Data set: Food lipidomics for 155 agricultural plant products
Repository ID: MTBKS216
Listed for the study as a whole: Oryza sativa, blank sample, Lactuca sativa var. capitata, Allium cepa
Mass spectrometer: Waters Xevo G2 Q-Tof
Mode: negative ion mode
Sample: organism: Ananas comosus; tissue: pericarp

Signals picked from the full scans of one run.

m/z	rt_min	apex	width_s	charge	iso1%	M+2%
142.882	2.74	2.3e2	2	-	-	-
299.203	2.75	3.2e2	2	-	-	-
261.892	2.75	2.4e2	2	-	-	-
221.903	2.75	4.0e2	2	-	-	-
162.842	2.75	3.7e2	1	-	-	-
591.392	2.75	3.4e2	1	-	-	-
201.804	2.75	2.5e2	2	-	-	-
160.842	2.76	7.7e2	1	-	-	-
182.834	2.76	3.5e2	4	-	-	-
134.893	2.76	5.3e2	1	-	-	-
118.927	2.77	3.6e2	2	-	-	-
297.875	2.77	2.6e2	3	-	-	-
187.939	2.77	2.1e2	2	-	-	-
162.840	2.78	3.0e2	2	-	-	-
123.056	2.78	2.9e2	2	-	-	-
610.377	2.78	3.6e2	2	-	-	-
142.881	2.78	3.5e2	3	-	-	-
299.866	2.78	2.2e2	2	-	-	-
477.330	2.79	4.3e2	1	-	-	-
883.442	2.79	3.5e2	3	-	-	-
200.860	2.79	3.2e2	3	-	-	-
760.444	2.80	4.9e2	2	-	-	-
324.708	2.80	3.4e2	1	-	-	-
821.425	2.80	3.2e2	3	-	-	-
723.463	2.80	6.8e2	3	-	-	-
724.466	2.80	5.8e2	4	-	-	-
121.041	2.80	2.3e2	2	-	-	-
173.009	2.80	4.9e2	7	-	-	-
195.812	2.81	7.6e2	10	-	-	-
115.005	2.82	6.0e2	1	-	-	-
111.012	2.82	4.6e2	2	-	-	-
101.935	2.82	3.7e2	2	-	-	-
116.926	2.82	3.4e2	2	-	-	-
798.483	2.82	2.0e2	2	-	-	-
283.264	2.83	6.4e2	2	-	-	-
468.302	2.83	6.2e2	2	-	-	-
134.895	2.83	2.5e2	4	-	-	-
160.839	2.83	2.0e2	5	-	-	-
130.043	2.83	6.1e2	1	-	-	-
503.397	2.83	5.3e2	3	-	-	-
781.468	2.83	4.6e2	1	-	-	-
259.815	2.83	2.9e2	3	-	-	-
109.044	2.84	5.1e2	5	-	-	-
173.012	2.84	4.7e2	2	-	-	-
261.894	2.84	4.1e2	3	-	-	-
477.338	2.84	3.6e2	1	-	-	-
123.056	2.85	3.0e2	2	-	-	-
283.269	2.85	3.4e2	3	-	-	-
465.299	2.86	6.0e2	1	-	-	-
111.011	2.86	3.4e2	3	-	-	-
177.914	2.86	3.4e2	2	-	-	-
101.931	2.86	3.4e2	2	-	-	-
221.905	2.87	3.4e2	1	-	-	-
322.716	2.88	5.9e2	5	-	-	-
162.835	2.88	3.3e2	4	-	-	-
257.819	2.88	3.1e2	2	-	-	-
824.516	2.88	2.3e2	2	-	-	-
283.264	2.88	6.7e2	2	-	-	-
671.453	2.88	3.8e2	3	-	-	-
121.041	2.88	2.8e2	3	-	-	-
199.804	2.89	6.7e2	2	-	-	-
356.159	2.89	4.4e2	2	-	-	-
142.885	2.89	2.4e2	2	-	-	-
318.717	2.89	2.0e2	7	-	-	-
320.719	2.89	7.3e2	6	-	-	-
101.938	2.89	2.5e2	1	-	-	-
134.035	2.89	2.5e2	3	-	-	-
99.927	2.89	2.2e2	1	-	-	-
725.478	2.90	4.9e2	3	-	-	-
384.170	2.90	3.7e2	1	-	-	-
191.020	2.90	7.3e2	8	-	-	-
221.902	2.90	6.1e2	5	-	-	-
257.880	2.92	2.6e2	4	-	-	-
897.470	2.93	8.3e2	5	1	53	-
835.450	2.94	8.3e2	4	-	-	-
871.511	2.94	4.5e2	4	-	-	-
899.476	2.96	2.3e2	2	-	-	-
160.047	2.96	2.2e2	4	-	-	-
111.010	2.97	8.3e2	2	-	-	-
173.007	2.97	8.1e2	3	-	-	-
320.717	2.97	5.4e2	7	-	-	-
381.168	2.97	4.0e2	1	-	-	-
136.053	2.97	3.6e2	2	-	-	-
160.839	2.97	3.2e2	2	-	-	-
257.821	2.98	4.2e2	3	-	-	-
130.040	2.98	2.8e2	3	-	-	-
606.411	2.98	3.7e2	3	-	-	-
144.881	2.99	3.9e2	8	-	-	-
324.707	2.99	4.0e2	2	-	-	-
159.977	3.00	3.8e2	2	-	-	-
225.797	3.00	2.4e2	2	-	-	-
803.493	3.00	3.8e2	2	-	-	-
318.715	3.01	2.4e2	2	-	-	-
322.706	3.01	6.6e2	1	-	-	-
255.824	3.01	4.4e2	7	-	-	-
160.840	3.01	2.3e2	2	-	-	-
134.893	3.02	4.1e2	3	-	-	-
106.041	3.02	2.2e2	3	-	-	-
739.502	3.02	8.0e2	2	-	-	-
215.935	3.03	3.0e2	3	-	-	-
199.807	3.03	4.3e2	7	-	-	-
777.474	3.03	3.0e2	2	-	-	-
739.522	3.04	4.8e2	2	-	-	-
142.884	3.04	2.5e2	3	-	-	-
173.005	3.05	2.9e2	3	-	-	-
182.836	3.05	2.2e2	3	-	-	-
324.708	3.06	8.0e2	3	-	-	-
144.922	3.06	4.8e2	2	-	-	-
673.498	3.06	2.4e2	2	-	-	-
286.766	3.06	2.2e2	3	-	-	-
322.715	3.07	5.7e2	3	-	-	-
221.839	3.07	3.4e2	2	-	-	-
116.929	3.07	2.7e2	3	-	-	-
671.466	3.07	3.0e2	2	-	-	-
162.840	3.08	2.6e2	4	-	-	-
200.860	3.08	2.4e2	3	-	-	-
115.004	3.08	7.2e2	7	-	-	-
222.909	3.08	3.2e2	1	-	-	-
257.820	3.09	4.6e2	3	-	-	-
159.977	3.09	3.0e2	1	-	-	-
320.714	3.10	7.5e2	2	-	-	-
195.810	3.10	8.2e2	5	-	-	-
134.894	3.10	4.2e2	2	-	-	-
337.055	3.10	2.2e2	2	-	-	-
255.821	3.11	4.5e2	2	-	-	-
116.928	3.11	4.1e2	1	-	-	-
123.056	3.11	3.3e2	3	-	-	-
177.911	3.11	2.8e2	2	-	-	-
173.009	3.11	5.0e2	2	-	-	-
191.017	3.11	6.4e2	2	-	-	-
134.034	3.11	5.3e2	1	-	-	-
200.854	3.12	4.3e2	1	-	-	-
137.034	3.12	2.2e2	3	-	-	-
121.041	3.13	2.9e2	2	-	-	-
734.477	3.13	6.0e2	1	-	-	-
148.051	3.13	2.7e2	3	-	-	-
195.814	3.14	6.3e2	4	-	-	-
324.715	3.14	4.3e2	3	-	-	-
261.894	3.14	3.2e2	2	-	-	-
221.843	3.14	7.2e2	3	-	-	-
337.060	3.14	5.5e2	1	-	-	-
101.933	3.15	4.2e2	4	-	-	-
160.843	3.15	7.1e2	1	-	-	-
191.015	3.16	3.7e2	1	-	-	-
144.922	3.16	2.6e2	5	-	-	-
609.389	3.16	3.9e2	3	-	-	-
159.977	3.16	2.2e2	2	-	-	-
611.389	3.17	3.7e2	2	-	-	-
144.882	3.17	4.2e2	7	-	-	-
331.947	3.17	3.1e2	1	-	-	-
320.717	3.18	7.7e2	6	-	-	-
134.894	3.18	3.0e2	2	-	-	-
219.841	3.18	7.7e2	3	-	-	-
116.026	3.18	2.5e2	2	-	-	-
111.009	3.19	5.3e2	4	-	-	-
257.821	3.19	3.2e2	2	-	-	-
115.920	3.19	2.7e2	3	-	-	-
124.055	3.19	2.5e2	3	-	-	-
532.431	3.20	4.4e2	4	-	-	-
261.893	3.20	3.8e2	3	-	-	-
199.802	3.20	4.5e2	2	-	-	-
384.354	3.21	3.1e2	2	-	-	-
116.929	3.21	2.0e2	5	-	-	-
159.981	3.21	2.2e2	4	-	-	-
195.809	3.21	7.2e2	2	-	-	-
383.354	3.21	5.7e2	3	-	-	-
322.711	3.21	5.4e2	2	-	-	-
324.712	3.22	2.7e2	1	-	-	-
257.817	3.22	2.6e2	2	-	-	-
133.010	3.22	7.6e2	3	-	-	-
177.909	3.22	4.8e2	1	-	-	-
123.057	3.22	3.2e2	4	-	-	-
134.036	3.23	2.4e2	2	-	-	-
118.923	3.23	2.0e2	3	-	-	-
146.969	3.23	2.0e2	2	-	-	-
853.493	3.23	2.5e2	3	-	-	-
531.368	3.25	6.5e2	4	1	40	-
191.022	3.26	7.8e2	4	-	-	-
624.414	3.26	4.6e2	4	-	-	-
142.879	3.26	2.2e2	6	-	-	-
144.929	3.27	5.6e2	3	-	-	-
107.022	3.27	2.3e2	3	-	-	-
148.052	3.27	2.1e2	6	-	-	-
111.006	3.28	5.3e2	4	-	-	-
173.011	3.28	5.0e2	5	-	-	-
322.717	3.28	4.5e2	8	-	-	-
299.196	3.28	2.7e2	6	-	-	-
159.973	3.29	2.2e2	4	-	-	-
320.716	3.31	4.9e2	18	-	-	-
142.882	3.31	2.6e2	14	-	-	-
115.003	3.32	5.3e2	4	-	-	-
106.042	3.32	3.3e2	3	-	-	-
531.375	3.32	2.7e2	2	-	-	-
324.712	3.32	2.7e2	3	-	-	-
611.400	3.32	2.3e2	4	-	-	-
673.482	3.32	3.6e2	3	-	-	-
199.803	3.33	6.0e2	3	-	-	-
215.933	3.33	2.2e2	5	-	-	-
255.820	3.33	4.6e2	2	-	-	-
261.887	3.33	2.9e2	2	-	-	-
182.838	3.33	2.7e2	4	-	-	-
159.977	3.33	2.4e2	16	-	-	-
195.810	3.34	8.2e2	3	-	-	-
603.431	3.34	6.8e2	5	-	-	-
337.057	3.34	3.1e2	3	-	-	-
412.194	3.34	4.8e2	2	-	-	-
130.040	3.34	3.0e2	3	-	-	-
257.814	3.34	2.2e2	2	-	-	-
383.193	3.35	5.3e2	2	-	-	-
221.845	3.35	5.0e2	5	-	-	-
402.162	3.35	3.0e2	2	-	-	-
221.904	3.35	2.3e2	2	-	-	-
299.201	3.35	5.4e2	7	-	-	-
111.009	3.35	4.7e2	4	-	-	-
191.020	3.36	7.9e2	2	-	-	-
669.454	3.36	4.0e2	3	-	-	-
697.466	3.36	2.9e2	2	-	-	-
145.044	3.36	2.1e2	7	-	-	-
120.058	3.36	2.5e2	5	-	-	-
224.902	3.37	3.2e2	5	-	-	-
840.491	3.39	5.7e2	6	-	-	-
615.421	3.40	5.7e2	5	-	-	-
173.008	3.40	5.1e2	6	-	-	-
635.456	3.41	7.9e2	6	-	-	-
660.448	3.41	3.3e2	4	-	-	-
299.197	3.44	4.6e2	3	-	-	-
337.058	3.44	3.5e2	3	-	-	-
149.038	3.44	3.4e2	5	-	-	-
134.894	3.45	4.1e2	5	-	-	-
693.449	3.45	3.4e2	4	-	-	-
182.836	3.46	2.2e2	4	-	-	-
647.463	3.47	5.1e2	2	-	-	-
195.808	3.47	4.4e2	6	-	-	-
324.717	3.49	4.0e2	6	-	-	-
1049.563	3.51	5.7e2	5	-	-	-
765.482	3.53	6.6e2	5	-	-	-
995.594	3.54	5.4e2	5	-	-	-
1020.594	3.54	4.3e2	6	-	-	-
819.499	3.56	6.0e2	3	1	70	-
929.485	3.57	3.4e2	3	-	-	-
843.512	3.58	4.2e2	4	-	-	-
663.481	3.58	3.4e2	3	-	-	-
200.859	3.58	3.4e2	5	-	-	-
738.504	3.59	6.0e2	2	-	-	-
791.495	3.59	5.5e2	2	1	58	-
199.806	3.59	2.3e2	7	-	-	-
197.807	3.59	6.4e2	4	-	-	-
714.506	3.59	4.8e2	2	-	-	-
255.822	3.60	5.4e2	2	-	-	-
115.006	3.60	4.3e2	10	-	-	-
838.518	3.60	2.5e2	3	-	-	-
142.884	3.60	2.2e2	2	-	-	-
957.566	3.60	4.8e2	2	-	-	-
807.512	3.61	4.0e2	4	-	-	-
221.838	3.61	3.6e2	4	-	-	-
958.594	3.61	3.4e2	2	-	-	-
177.911	3.61	4.3e2	2	-	-	-
724.465	3.62	7.6e2	3	-	-	-
792.493	3.62	3.3e2	2	-	-	-
130.044	3.62	2.2e2	1	-	-	-
191.020	3.62	7.5e2	10	-	-	-
671.464	3.62	2.0e2	2	-	-	-
529.377	3.63	8.0e2	2	-	-	-
834.401	3.63	4.9e2	3	-	-	-
144.922	3.63	4.8e2	3	-	-	-
111.005	3.63	4.6e2	2	-	-	-
854.429	3.63	2.1e2	2	-	-	-
197.810	3.63	6.1e2	5	-	-	-
144.927	3.63	4.4e2	2	-	-	-
320.713	3.63	3.9e2	3	-	-	-
115.921	3.63	2.2e2	6	-	-	-
101.929	3.63	2.0e2	2	-	-	-
173.011	3.64	7.6e2	3	-	-	-
697.448	3.64	3.7e2	3	-	-	-
714.507	3.64	4.8e2	2	-	-	-
101.936	3.64	4.3e2	2	-	-	-
299.200	3.64	3.2e2	2	-	-	-
843.425	3.64	3.1e2	4	-	-	-
835.409	3.64	2.4e2	2	-	-	-
693.466	3.65	5.6e2	4	1	64	96
560.395	3.65	5.5e2	2	-	-	-
322.716	3.65	4.1e2	11	-	-	-
841.445	3.66	7.7e2	2	-	-	-
632.456	3.66	6.2e2	4	-	-	-
631.465	3.66	5.3e2	4	-	-	-
756.499	3.66	2.9e2	3	-	-	-
159.978	3.66	2.3e2	6	-	-	-
742.531	3.66	6.0e2	3	-	-	-
115.004	3.66	3.9e2	6	-	-	-
123.056	3.66	3.1e2	3	-	-	-
765.514	3.66	8.3e2	4	-	-	-
789.519	3.66	6.6e2	3	1	57	-
820.518	3.66	6.4e2	2	-	-	-
707.460	3.66	4.2e2	5	-	-	-
838.494	3.67	5.9e2	2	-	-	-
221.844	3.67	2.2e2	4	-	-	-
840.451	3.68	2.2e2	6	-	-	-
977.567	3.68	2.0e2	5	-	-	-
1098.570	3.70	6.0e2	3	-	-	-
1097.588	3.70	5.1e2	6	-	-	-
159.974	3.70	3.6e2	6	-	-	-
945.576	3.70	3.6e2	5	-	-	-
180.838	3.71	7.5e2	5	-	-	-
413.362	3.71	5.6e2	12	-	-	-
974.570	3.72	8.1e2	4	-	-	-
311.297	3.75	7.3e2	6	-	-	-
144.881	3.75	4.4e2	7	-	-	-
849.540	3.79	8.2e2	6	-	-	-
823.540	3.79	4.6e2	7	-	-	-
324.715	3.81	3.0e2	5	-	-	-
973.609	3.86	7.0e2	5	-	-	-
134.896	3.86	4.6e2	10	-	-	-
687.478	3.86	3.1e2	4	-	-	-
299.202	3.86	2.8e2	8	-	-	-
107.025	3.86	2.7e2	7	-	-	-
1028.605	3.87	4.2e2	4	1	39	-
159.979	3.87	3.7e2	5	-	-	-
710.486	3.88	7.8e2	11	-	-	-
743.538	3.88	7.5e2	5	-	-	-
719.487	3.88	5.0e2	8	1	64	-
1047.605	3.88	3.7e2	5	-	-	-
671.473	3.88	3.0e2	12	-	-	-
999.622	3.89	6.2e2	4	-	-	-
144.884	3.89	5.8e2	10	-	-	-
427.380	3.89	5.6e2	5	-	-	-
173.004	3.89	3.5e2	7	-	-	-
299.207	3.90	2.2e2	12	-	-	-
588.428	3.92	5.6e2	4	-	-	-
320.717	3.94	4.2e2	4	-	-	-
671.464	3.94	3.1e2	11	1	40	-
111.009	3.95	6.5e2	16	-	-	-
142.884	3.97	3.3e2	7	-	-	-
860.549	3.97	2.8e2	6	-	-	-
784.508	3.97	2.4e2	10	-	-	-
144.926	3.97	2.3e2	8	-	-	-
173.008	4.06	6.3e2	11	-	-	-
999.642	4.06	4.5e2	11	-	-	-
693.463	4.11	7.0e2	6	1	48	-
902.557	4.12	6.5e2	6	-	-	-
766.540	4.12	4.6e2	11	-	-	-
299.204	4.12	4.3e2	9	-	-	-
949.620	4.12	3.2e2	6	-	-	-
825.587	4.13	8.3e2	3	-	-	-
1005.626	4.13	6.6e2	6	-	-	-
1256.761	4.13	5.4e2	3	-	-	-
121.046	4.13	3.9e2	5	-	-	-
943.638	4.13	3.1e2	8	-	-	-
1102.598	4.13	3.1e2	5	-	-	-
774.541	4.15	7.1e2	5	-	-	-
838.546	4.15	5.7e2	6	-	-	-
752.525	4.15	5.2e2	5	-	-	-
775.521	4.15	3.6e2	8	-	-	-
697.495	4.15	3.1e2	5	-	-	-
836.546	4.15	2.9e2	5	-	-	-
726.516	4.16	5.0e2	7	-	-	-
751.538	4.16	4.5e2	5	-	-	-
136.050	4.16	2.3e2	11	-	-	-
941.629	4.22	6.7e2	7	-	-	-
812.584	4.22	5.4e2	11	-	-	-
891.596	4.22	5.4e2	8	-	-	-
699.493	4.22	3.3e2	6	-	-	-
320.722	4.22	2.5e2	14	-	-	-
1482.075	4.25	2.8e2	9	-	-	-
863.568	4.27	8.1e2	9	-	-	-
485.290	4.27	2.7e2	13	-	-	-
778.569	4.27	2.4e2	10	-	-	-
768.556	4.29	7.3e2	10	-	-	-
1499.097	4.29	6.3e2	5	-	-	-
702.509	4.29	5.0e2	5	-	-	-
115.004	4.29	4.4e2	22	-	-	-
322.712	4.31	4.0e2	25	-	-	-
845.574	4.33	8.3e2	9	1	38	-
754.587	4.33	7.8e2	4	1	49	-
191.019	4.33	7.5e2	12	-	-	-
734.457	4.33	2.8e2	8	-	-	-
191.023	4.34	7.7e2	8	-	-	-
852.549	4.34	4.3e2	5	-	-	-
299.201	4.34	4.2e2	10	-	-	-
887.569	4.34	3.8e2	7	-	-	-
694.468	4.36	3.6e2	6	-	-	-
880.529	4.36	3.5e2	3	-	-	-
1007.620	4.37	7.3e2	7	-	-	-
811.559	4.37	6.2e2	3	-	-	-
142.879	4.37	4.8e2	2	-	-	-
915.546	4.37	4.4e2	3	-	-	-
144.884	4.37	2.9e2	8	-	-	-
698.489	4.38	8.2e2	20	-	-	-
693.449	4.38	5.6e2	20	-	-	-
867.558	4.38	4.5e2	6	-	-	-
844.568	4.38	3.1e2	4	-	-	-
822.593	4.39	4.0e2	6	-	-	-
715.526	4.39	3.6e2	4	-	-	-
793.538	4.39	3.3e2	4	-	-	-
1452.044	4.39	3.1e2	3	-	-	-
485.278	4.39	2.1e2	7	-	-	-
1426.035	4.40	3.4e2	6	-	-	-
839.578	4.41	5.0e2	8	-	-	-
670.458	4.42	8.1e2	9	-	-	-
1103.613	4.42	5.2e2	6	-	-	-
173.014	4.42	3.5e2	10	-	-	-
